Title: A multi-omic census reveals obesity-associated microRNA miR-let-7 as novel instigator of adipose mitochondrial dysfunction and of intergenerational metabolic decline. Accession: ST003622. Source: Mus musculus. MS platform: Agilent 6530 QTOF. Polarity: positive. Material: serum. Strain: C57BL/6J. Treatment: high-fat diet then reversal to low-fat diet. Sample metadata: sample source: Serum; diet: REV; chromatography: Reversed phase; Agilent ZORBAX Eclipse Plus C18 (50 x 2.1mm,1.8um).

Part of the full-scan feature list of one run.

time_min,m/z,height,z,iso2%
7.52,655.374,1.1e3,-,-
7.52,100.184,7.7e2,-,-
7.53,426.304,8.5e2,-,-
7.53,441.189,2.8e3,-,-
7.53,639.405,2.3e3,1,-
7.53,655.383,8.2e2,-,-
7.53,158.154,7.5e2,-,-
7.54,500.367,1.2e3,-,-
7.54,195.125,7.1e2,-,-
7.54,145.111,7.0e2,-,-
7.54,595.382,1.7e3,-,-
7.54,428.301,1.5e3,-,-
7.54,429.309,7.5e2,-,-
7.55,901.441,1.2e3,-,-
7.55,505.313,9.1e2,-,-
7.56,447.341,1.3e3,-,-
7.56,128.154,8.4e2,-,-
7.56,64.081,8.3e2,-,-
7.56,1036.649,7.8e2,1,-
7.56,135.002,7.8e2,-,-
7.56,944.991,6.8e2,-,-
7.56,551.355,2.2e3,1,-
7.56,496.339,1.1e3,-,-
7.56,997.701,7.5e2,-,-
7.57,150.026,9.5e2,-,-
7.57,375.250,3.5e3,1,-
7.57,370.295,3.3e3,-,-
7.57,217.105,1.4e3,-,-
7.57,391.220,9.2e2,-,-
7.58,414.322,3.5e3,-,-
7.58,463.304,3.3e3,1,-
7.58,507.329,2.7e3,-,-
7.58,415.320,1.5e3,-,-
7.58,145.078,1.4e3,-,-
7.58,323.126,1.2e3,-,-
7.58,480.242,1.1e3,-,-
7.58,435.250,9.3e2,-,-
7.59,121.173,9.7e2,-,-
7.59,121.140,2.0e3,-,-
7.59,327.244,7.0e2,-,-
7.60,340.358,1.8e3,-,-
7.60,405.294,8.3e2,-,-
7.60,257.301,8.0e2,-,-
7.61,861.610,1.0e3,1,-
7.62,263.076,8.2e2,-,-
7.62,426.311,6.9e2,-,-
7.62,158.964,1.2e3,-,-
7.63,844.517,1.2e3,-,-
7.63,385.288,9.8e2,-,-
7.63,501.167,8.9e2,-,-
7.63,167.033,8.4e2,-,-
7.63,145.111,7.0e2,-,-
7.64,114.067,1.2e3,-,-
7.64,391.281,1.1e3,-,-
7.64,800.487,1.0e3,1,64
7.64,480.238,1.1e3,-,-
7.64,360.338,7.8e2,-,-
7.64,229.270,7.2e2,-,-
7.64,414.317,7.1e2,-,-
7.65,341.271,8.1e2,-,-
7.65,448.347,7.7e2,-,-
7.66,896.492,9.8e2,-,-
7.67,294.180,1.1e3,-,-
7.67,276.168,1.2e3,-,-
7.67,756.465,9.8e2,1,-
7.67,663.452,7.3e2,-,-
7.68,399.215,1.1e3,-,-
7.68,712.443,8.6e2,-,-
7.68,459.276,7.5e2,-,-
7.68,485.191,1.2e3,-,-
7.68,399.223,1.2e3,-,-
7.68,455.304,9.0e2,-,-
7.69,471.273,7.3e2,-,-
7.69,406.205,1.7e3,-,-
7.70,130.159,3.7e3,-,-
7.70,294.181,9.6e2,-,-
7.70,128.151,7.9e2,-,-
7.72,915.414,3.6e3,1,27
7.72,261.132,1.3e3,-,-
7.72,485.197,9.9e2,-,-
7.72,145.113,7.2e2,-,-
7.73,121.171,1.0e3,-,-
7.73,64.081,8.7e2,-,-
7.73,362.928,7.6e2,-,-
7.73,634.450,8.1e2,-,-
7.74,145.077,1.3e3,-,-
7.74,480.231,9.2e2,-,-
7.74,810.554,8.0e2,-,-
7.74,284.328,7.0e2,-,-
7.74,158.154,8.1e2,-,-
7.74,407.205,7.0e2,-,-
7.75,430.918,8.4e2,-,-
7.75,471.266,7.4e2,-,-
7.75,147.076,6.8e2,-,-
7.76,65.019,1.0e3,-,-
7.76,90.507,6.9e2,-,-
7.77,121.139,1.8e3,-,-
7.77,147.984,8.6e2,-,-
7.78,251.046,2.9e3,-,-
7.78,352.337,8.9e2,-,-
